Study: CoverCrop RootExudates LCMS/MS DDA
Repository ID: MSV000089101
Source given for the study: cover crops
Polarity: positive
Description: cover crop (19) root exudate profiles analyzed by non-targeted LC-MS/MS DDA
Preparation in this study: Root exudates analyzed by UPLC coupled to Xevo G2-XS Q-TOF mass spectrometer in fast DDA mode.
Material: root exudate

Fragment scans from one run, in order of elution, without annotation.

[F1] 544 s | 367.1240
137.062  18
149.132  18
175.113  20
198.960  24
198.972  22
239.259  23
255.227  48
283.263  37
322.318  41
326.249  26
327.148  37
327.164  52
327.251  100
327.263  68

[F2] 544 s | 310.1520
135.078  7
191.144  8
194.113  5
222.102  5
223.113  5
252.097  10
252.106  13
253.132  6
267.128  11
268.135  10
294.150  25
294.163  6
295.159  100
296.163  15

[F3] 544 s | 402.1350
149.021  100
170.101  54
171.013  66
174.098  46
192.948  76
207.073  67
296.298  62
303.175  74
311.233  49
315.132  52
343.228  50
375.243  45
385.203  44
385.239  72

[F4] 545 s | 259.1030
91.055  26
105.033  12
105.071  24
128.062  37
129.072  67
142.078  17
143.081  31
143.087  78
157.100  100
167.084  12
167.089  20
171.079  20
171.119  16
185.132  15

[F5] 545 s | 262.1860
91.056  76
105.072  58
120.891  48
123.109  53
125.083  100
131.081  59
141.081  58
151.114  84
160.126  69
205.093  50
208.110  73
246.126  49
247.112  55
247.145  50

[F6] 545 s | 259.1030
91.055  14
105.071  22
107.089  7
128.063  35
129.068  29
129.076  13
142.079  20
143.088  78
157.068  8
157.102  100
158.105  12
171.083  16
171.118  17
185.130  7

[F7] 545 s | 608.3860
135.089  41
178.092  46
207.064  86
265.112  45
295.290  45
343.225  44
435.196  84
454.232  46
471.164  46
488.582  100
568.304  43
578.353  79
579.357  76
596.303  43

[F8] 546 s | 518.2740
271.132  10
303.158  33
317.174  58
331.156  28
345.170  10
349.197  25
349.211  12
350.211  10
363.175  19
363.192  14
377.199  100
378.188  8
378.203  27
381.220  12

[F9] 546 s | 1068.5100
155.077  92
155.087  34
259.120  42
327.148  100
431.188  59
517.217  36
517.241  72
535.250  35
586.272  29
603.250  31
604.267  44
689.307  49
861.389  45
1052.485  30

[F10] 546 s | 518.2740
271.136  19
289.179  25
299.124  13
303.158  53
303.172  19
317.176  64
318.182  10
331.155  43
345.170  10
349.203  53
363.177  16
377.199  100
378.200  35
381.229  24

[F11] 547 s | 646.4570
89.056  14
89.062  56
128.156  11
133.088  100
136.091  13
171.176  32
177.111  36
177.118  49
215.202  16
259.229  49
576.878  17
629.446  12
629.464  17
630.455  27

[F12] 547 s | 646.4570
89.065  16
90.066  14
112.114  18
133.085  100
133.092  57
171.177  26
177.111  57
215.201  33
221.148  22
225.009  41
541.388  14
606.978  15
629.480  16
646.462  74

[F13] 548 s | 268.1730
129.073  14
143.088  63
156.093  20
158.070  22
158.079  18
166.079  24
171.082  100
181.106  30
184.112  14
195.118  16
199.112  19
209.098  17
227.101  14
227.112  13

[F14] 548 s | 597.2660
123.041  15
147.084  16
210.086  100
211.096  19
249.142  13
309.128  44
310.140  13
311.149  34
317.149  17
419.159  14
438.158  23
477.195  13
509.420  12
516.329  16

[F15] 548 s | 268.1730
129.070  16
143.086  60
155.087  19
158.072  47
165.068  17
166.081  20
171.083  100
172.085  16
181.100  32
184.110  15
195.118  18
199.115  32
209.104  16
227.109  19

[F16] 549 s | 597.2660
96.062  23
179.037  16
210.088  100
211.096  15
273.180  18
302.160  13
309.128  16
397.202  18
403.271  16
455.175  17
475.366  18
487.001  18
556.301  16
581.437  17

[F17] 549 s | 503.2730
103.038  12
103.076  6
231.145  3
278.176  100
279.180  16
319.192  3
322.203  7
323.201  4
329.250  3
341.234  5
351.247  4
366.232  6
394.281  4
503.269  7

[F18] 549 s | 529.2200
138.127  20
149.026  41
151.068  32
207.066  33
222.047  22
265.115  21
298.946  20
305.100  100
398.255  20
417.209  33
448.336  19
481.676  18
518.578  22
527.168  20

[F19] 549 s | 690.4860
89.062  74
99.050  25
133.084  99
133.094  65
177.116  100
215.206  38
221.140  41
251.052  18
259.227  19
259.239  19
265.168  26
379.129  23
621.311  44
690.496  56

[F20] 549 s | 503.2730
103.035  4
103.044  4
103.077  6
178.092  3
278.176  100
279.182  10
280.161  2
319.207  4
322.205  6
323.184  3
340.252  3
366.224  5
394.271  4
445.232  4

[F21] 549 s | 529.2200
116.075  38
133.087  30
139.112  24
206.036  27
207.072  27
247.146  23
265.111  58
305.102  100
306.099  25
400.133  25
406.150  25
433.262  27
511.326  43
511.835  34

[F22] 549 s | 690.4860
89.061  93
133.087  83
177.106  40
177.118  66
257.138  31
259.229  47
268.137  38
313.290  33
437.868  31
673.278  35
673.499  45
674.482  40
680.622  39
690.488  100

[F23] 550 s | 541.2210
123.080  18
126.008  39
139.015  17
149.028  17
193.118  18
207.068  44
226.057  92
226.068  100
227.062  17
265.109  34
378.721  17
442.202  21
455.079  18
541.227  85

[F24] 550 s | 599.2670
100.110  57
101.055  71
101.060  76
101.067  86
149.032  28
158.069  27
217.154  35
229.054  39
265.111  100
312.157  37
403.225  36
558.184  65
581.346  29
588.607  52

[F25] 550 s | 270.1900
184.112  52
184.124  100
198.134  38
199.138  42
200.107  25
200.146  21
211.088  31
213.152  47
214.120  28
214.129  20
227.170  39
252.168  19
252.182  50
270.186  68

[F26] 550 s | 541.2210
124.080  4
126.008  22
149.023  5
152.112  5
226.064  100
239.135  5
308.228  5
327.119  6
351.129  5
355.217  6
398.204  5
423.315  5
498.371  7
513.260  5

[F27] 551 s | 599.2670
100.113  23
101.060  100
101.066  25
159.101  22
177.143  20
265.105  26
322.060  24
327.265  20
371.226  24
380.190  25
438.322  26
486.238  36
494.372  27
517.154  24

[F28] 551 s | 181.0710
91.059  6
98.961  10
98.969  10
98.985  4
115.053  6
119.052  4
127.055  9
141.069  13
152.065  9
153.074  7
165.070  100
166.081  46
167.080  6
179.084  7

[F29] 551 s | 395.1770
123.042  82
147.085  60
177.054  41
183.162  41
194.160  46
196.108  78
229.142  76
232.128  41
264.193  62
309.167  90
309.183  100
354.114  49
355.311  51
377.246  59

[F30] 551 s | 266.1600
80.978  11
98.986  100
138.103  22
179.084  13
193.099  19
193.110  13
196.113  32
197.115  14
208.110  10
210.130  13
222.135  13
224.150  24
237.147  17
237.155  35

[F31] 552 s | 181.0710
57.937  22
80.973  5
80.982  7
81.073  5
96.957  6
98.963  36
98.970  15
103.061  6
115.056  21
141.075  9
165.069  100
165.078  34
166.076  85
179.085  9

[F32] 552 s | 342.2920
219.139  4
223.174  4
271.210  3
283.264  100
284.267  17

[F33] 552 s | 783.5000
62.061  2
207.065  5
355.096  3
357.147  5
373.124  4
567.368  3
670.124  2
673.015  3
701.255  10
702.272  4
703.259  4
703.282  9
740.586  2
783.510  100

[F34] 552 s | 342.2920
105.036  3
121.110  4
133.107  2
135.086  2
163.143  3
173.134  2
194.157  4
219.133  3
230.190  2
251.166  3
271.201  5
283.264  100
284.259  3
284.272  11

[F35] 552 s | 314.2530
147.048  39
157.062  42
161.084  51
191.092  47
201.153  49
209.132  80
219.112  60
219.124  41
223.110  68
230.199  62
256.218  100
258.150  42
259.103  56
273.176  40

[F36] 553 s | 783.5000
204.145  4
370.231  3
374.109  3
471.205  4
561.164  8
610.187  4
660.914  11
701.262  14
702.268  15
703.266  39
705.582  3
721.255  5
767.448  4
783.507  100

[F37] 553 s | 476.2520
209.131  9
313.270  14
352.128  6
353.123  41
353.141  25
354.130  5
371.140  7
395.179  8
415.225  13
432.301  7
433.235  100
434.229  19
434.251  9
476.252  6

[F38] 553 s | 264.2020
107.084  10
121.024  19
121.031  23
123.119  14
137.088  13
147.122  10
149.025  100
149.032  25
149.143  11
166.121  14
235.134  33
248.118  12
248.146  14
249.151  21

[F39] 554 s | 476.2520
120.967  8
276.101  10
313.272  13
314.278  8
333.217  8
353.130  100
354.126  9
395.186  12
413.313  8
415.219  12
416.221  9
433.225  14
433.241  39
434.244  13

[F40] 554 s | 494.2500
95.089  7
133.059  5
135.085  7
207.066  9
215.052  6
247.054  6
276.068  7
296.172  5
392.165  5
412.123  100
412.139  35
413.127  35
413.167  5
430.146  5

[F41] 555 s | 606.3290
145.108  16
235.185  16
405.231  81
406.229  16
433.226  55
437.254  48
447.236  22
465.238  51
465.255  100
466.265  43
469.277  15
497.271  17
529.311  37
565.211  15

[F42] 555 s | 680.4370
135.082  45
135.091  52
229.053  39
250.162  63
323.156  36
411.224  40
511.371  47
537.177  42
546.229  44
549.313  40
639.311  73
662.315  100
662.454  41
666.173  37

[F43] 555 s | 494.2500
133.103  6
184.073  10
215.066  11
215.147  5
235.081  11
270.980  7
332.165  6
353.111  15
371.116  6
412.127  100
413.118  11
413.139  16
413.150  5
459.342  10

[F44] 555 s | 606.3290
168.047  22
181.130  21
253.091  19
341.176  34
373.202  24
374.216  22
405.230  100
419.233  21
433.211  26
433.226  22
437.245  26
465.250  88
465.271  44
466.259  24

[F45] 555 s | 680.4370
59.051  39
137.095  51
207.136  100
229.041  28
240.877  42
286.142  30
357.165  28
397.269  32
417.267  46
479.264  33
587.076  32
599.332  37
608.356  29
662.339  31

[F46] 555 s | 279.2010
77.039  2
79.055  4
81.067  5
81.073  5
91.055  3
93.073  2
95.086  10
107.086  3
173.052  4
179.086  2
195.115  4
201.047  100
202.050  8
223.111  4

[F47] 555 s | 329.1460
167.087  18
181.103  17
182.107  7
193.098  9
195.117  100
196.121  15
209.102  15
218.112  8
223.113  46
223.150  19
224.120  11
251.144  98
252.147  10
252.163  12

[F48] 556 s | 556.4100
133.091  88
136.076  54
226.142  56
236.165  73
330.193  86
345.208  52
369.809  74
373.198  98
377.232  49
405.219  90
449.253  51
473.177  100
538.427  69
540.294  73

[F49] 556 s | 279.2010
67.056  5
79.056  2
81.070  6
95.084  5
95.089  3
173.053  7
180.093  3
194.107  2
195.116  4
201.047  100
202.044  4
202.053  11
223.111  4

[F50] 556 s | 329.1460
180.093  10
181.102  14
193.103  9
195.117  100
195.126  38
196.120  15
223.112  45
223.143  14
223.156  12
224.117  9
251.145  100
252.147  10
261.128  7
279.138  7

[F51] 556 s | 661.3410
177.111  18
207.065  19
277.076  18
278.189  34
306.084  19
357.153  34
528.409  19
563.283  20
585.284  22
588.362  39
618.334  17
621.348  100
621.374  43
631.347  52

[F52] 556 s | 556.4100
89.062  16
227.153  20
236.159  33
236.169  55
265.104  20
297.102  16
327.159  23
345.198  19
377.236  16
378.282  17
399.236  27
405.236  100
437.254  32
539.263  21

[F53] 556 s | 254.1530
97.067  53
121.101  100
121.107  70
129.075  29
170.099  45
171.125  36
179.095  77
180.094  30
185.130  39
195.119  30
224.143  72
225.144  68
236.121  30
254.151  42

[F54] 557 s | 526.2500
123.046  16
138.067  39
177.113  13
207.065  29
210.089  92
211.091  12
212.101  13
229.067  15
238.119  28
309.127  16
312.155  15
404.754  14
508.340  24
526.256  100

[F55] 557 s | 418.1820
93.073  41
123.086  63
130.085  44
171.140  50
249.134  50
257.168  42
284.300  51
291.227  44
298.273  100
307.249  50
318.202  53
329.199  41
331.234  42
415.190  49

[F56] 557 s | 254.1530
81.070  38
121.096  23
121.103  100
171.107  28
184.111  29
196.115  36
197.095  44
197.116  28
211.137  22
214.113  26
224.137  35
224.148  67
225.152  26
239.162  60

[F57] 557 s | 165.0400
77.037  12
83.058  13
99.026  14
103.056  12
106.068  12
109.057  12
115.057  100
120.081  20
124.038  14
124.095  26
135.084  17
139.055  64
147.011  12
163.060  52

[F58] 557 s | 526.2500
105.034  26
110.032  72
138.063  38
210.087  100
211.090  24
234.150  28
238.125  32
239.165  39
312.151  43
359.234  24
381.134  30
485.283  24
508.355  28
509.253  37

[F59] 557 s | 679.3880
103.038  19
103.045  8
133.092  11
278.175  100
279.181  17
322.199  15
323.180  8
366.221  16
366.242  10
367.228  10
410.264  14
662.372  13
662.415  9
679.396  62

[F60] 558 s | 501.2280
100.114  24
110.036  34
123.037  21
149.024  88
207.067  95
210.094  51
278.124  20
289.142  17
342.182  28
443.075  17
460.386  20
483.300  21
484.319  17
501.233  100

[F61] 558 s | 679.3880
103.039  19
113.065  15
191.091  10
235.121  28
278.167  47
278.179  100
279.182  23
322.210  15
366.229  30
456.189  13
470.752  10
581.206  14
662.385  19
679.388  42

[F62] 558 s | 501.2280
91.055  47
104.109  57
110.031  100
162.126  58
207.063  48
209.077  97
210.098  57
211.027  86
211.113  58
247.134  52
379.131  63
415.180  60
484.235  53
484.319  77

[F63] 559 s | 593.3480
133.088  89
141.077  26
165.065  34
207.071  27
331.238  71
421.168  26
426.184  37
445.295  26
458.225  100
511.305  26
555.675  48
575.361  32
576.368  68
584.837  41

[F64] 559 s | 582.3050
87.068  61
135.126  41
177.113  66
192.141  56
193.124  46
282.274  77
375.107  86
394.223  42
419.269  67
427.150  45
459.351  100
471.270  41
538.314  41
580.781  52

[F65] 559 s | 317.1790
119.089  32
135.110  29
155.083  30
161.098  27
190.173  30
197.135  48
211.115  33
241.119  25
260.098  37
262.148  100
276.244  28
300.199  26
300.271  30
311.284  35

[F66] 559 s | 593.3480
98.068  49
177.115  59
187.042  52
229.047  49
277.130  68
299.193  69
301.078  59
330.193  51
348.251  88
369.137  60
482.381  100
553.317  72
576.301  60
585.328  73

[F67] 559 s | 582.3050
112.117  15
219.157  21
358.313  16
419.245  15
421.247  15
436.257  18
455.269  40
536.293  16
541.211  15
547.944  23
550.823  21
564.322  21
565.302  36
582.305  100

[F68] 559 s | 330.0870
67.054  22
137.071  25
142.083  24
144.090  24
183.121  27
219.108  23
243.107  40
244.227  43
252.147  34
273.189  35
312.202  36
314.114  30
315.128  100
316.134  63

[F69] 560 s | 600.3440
86.094  19
100.111  100
100.116  44
207.066  63
260.169  17
262.188  21
271.226  25
365.176  24
423.208  21
431.227  22
547.340  25
554.428  20
565.178  21
592.717  22

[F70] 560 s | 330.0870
67.056  47
85.016  52
129.070  36
178.108  29
182.105  37
185.091  35
195.109  28
196.121  27
238.103  56
249.052  33
252.156  50
289.250  37
314.120  69
315.129  100

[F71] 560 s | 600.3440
100.112  62
100.120  65
149.031  78
207.058  100
218.121  74
221.158  60
259.159  73
269.234  81
381.229  64
403.250  100
434.299  62
467.275  69
565.171  60
583.381  60

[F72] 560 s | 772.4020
64.983  4
157.054  4
175.094  4
195.101  3
207.070  3
274.145  6
357.153  5
387.242  5
500.782  4
513.168  4
659.984  4
691.314  11
754.277  5
772.407  100

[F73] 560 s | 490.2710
311.267  7
353.215  9
365.088  8
367.104  100
367.120  32
368.097  12
369.094  13
408.097  8
408.129  45
409.136  10
409.154  8
410.136  25
431.289  9
449.167  15

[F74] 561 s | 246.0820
107.065  10
117.075  21
124.086  8
130.085  7
131.085  12
144.083  7
145.018  8
146.067  10
172.079  8
172.118  8
186.089  48
187.101  100
188.100  11
217.099  7

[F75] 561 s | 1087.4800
401.746  71
628.263  52
755.364  64
774.506  55
887.394  52
921.886  84
933.273  62
959.570  89
982.872  52
1003.059  100
1025.318  73
1065.836  59
1070.486  57
1083.600  50

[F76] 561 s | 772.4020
117.054  8
135.085  5
357.158  6
372.141  5
391.194  7
438.191  8
460.167  7
481.254  8
497.000  7
551.303  14
619.209  5
731.388  6
755.398  5
772.407  100

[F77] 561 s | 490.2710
135.086  9
194.158  8
233.163  8
276.102  14
367.091  25
367.105  100
367.125  21
368.102  23
369.111  16
369.135  8
408.131  41
410.141  17
457.390  14
473.368  12

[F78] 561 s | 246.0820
117.069  15
121.064  15
124.091  17
145.105  16
148.089  11
173.093  21
186.091  47
186.101  52
187.097  100
205.099  10
217.118  11
230.086  21
231.100  15
232.097  41

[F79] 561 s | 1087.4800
630.371  3
659.882  5
677.345  12
693.329  8
695.041  3
753.421  4
763.382  4
775.385  4
806.989  4
911.588  3
992.383  4
1048.005  5
1079.055  5
1087.465  100

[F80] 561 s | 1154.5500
155.067  48
155.076  63
241.111  66
327.152  67
345.154  77
345.166  64
431.193  54
517.227  100
585.241  31
603.262  64
604.261  36
689.316  49
775.335  37
1050.444  31

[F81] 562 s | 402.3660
82.080  3
115.039  4
126.074  3
189.162  4
243.200  3
276.215  3
296.337  4
306.120  3
314.343  3
317.197  5
320.200  3
321.228  4
340.357  100
341.367  18

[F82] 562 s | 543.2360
170.878  18
220.106  24
265.113  89
265.128  42
305.102  100
319.192  41
331.192  19
359.193  30
381.001  20
404.224  27
434.223  22
525.316  61
526.312  27
526.350  21

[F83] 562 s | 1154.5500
155.072  100
327.146  74
345.159  65
517.233  58
535.233  43
603.276  88
603.297  54
666.619  44
689.293  43
775.342  41
907.965  37
1137.505  54
1138.099  39
1138.502  33

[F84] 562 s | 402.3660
95.084  7
125.101  6
147.084  6
149.024  6
161.072  12
207.080  7
237.094  7
317.202  6
321.252  10
340.358  100
340.370  32
341.363  34
361.201  7
384.380  11

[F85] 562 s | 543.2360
141.092  43
207.060  52
209.167  41
246.178  45
265.106  75
265.119  51
279.146  38
305.103  98
331.192  91
375.208  100
391.220  44
398.367  41
495.295  50
503.263  75

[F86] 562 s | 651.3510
123.086  2
270.320  4
317.210  2
357.149  100
358.152  15
522.505  3
553.463  2
571.439  2
651.346  6

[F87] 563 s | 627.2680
177.119  19
209.124  19
333.179  100
334.187  15
374.231  14
396.082  15
435.205  17
446.756  15
567.398  18
587.329  20
609.410  22
610.257  16
610.380  17
620.191  32

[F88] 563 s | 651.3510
166.098  5
189.144  3
201.099  4
270.323  3
284.165  3
317.206  3
357.151  100
358.154  13
375.204  4
505.249  6
560.397  4
569.277  7
593.281  3
642.857  5

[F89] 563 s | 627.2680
127.074  9
157.120  9
210.161  11
288.156  9
301.081  15
333.174  11
350.806  11
463.160  14
547.318  18
566.238  11
606.293  11
609.298  10
609.315  9
627.265  100

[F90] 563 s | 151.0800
58.063  40
68.979  16
69.997  24
94.038  35
97.953  18
98.966  36
106.068  50
108.089  34
110.023  18
123.010  18
124.031  18
124.967  100
126.047  78
135.036  34

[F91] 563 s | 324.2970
57.072  47
69.068  33
71.085  34
81.073  31
85.098  30
85.105  100
95.086  26
95.091  27
97.107  39
99.049  27
109.096  27
109.108  28
123.122  36
222.000  29
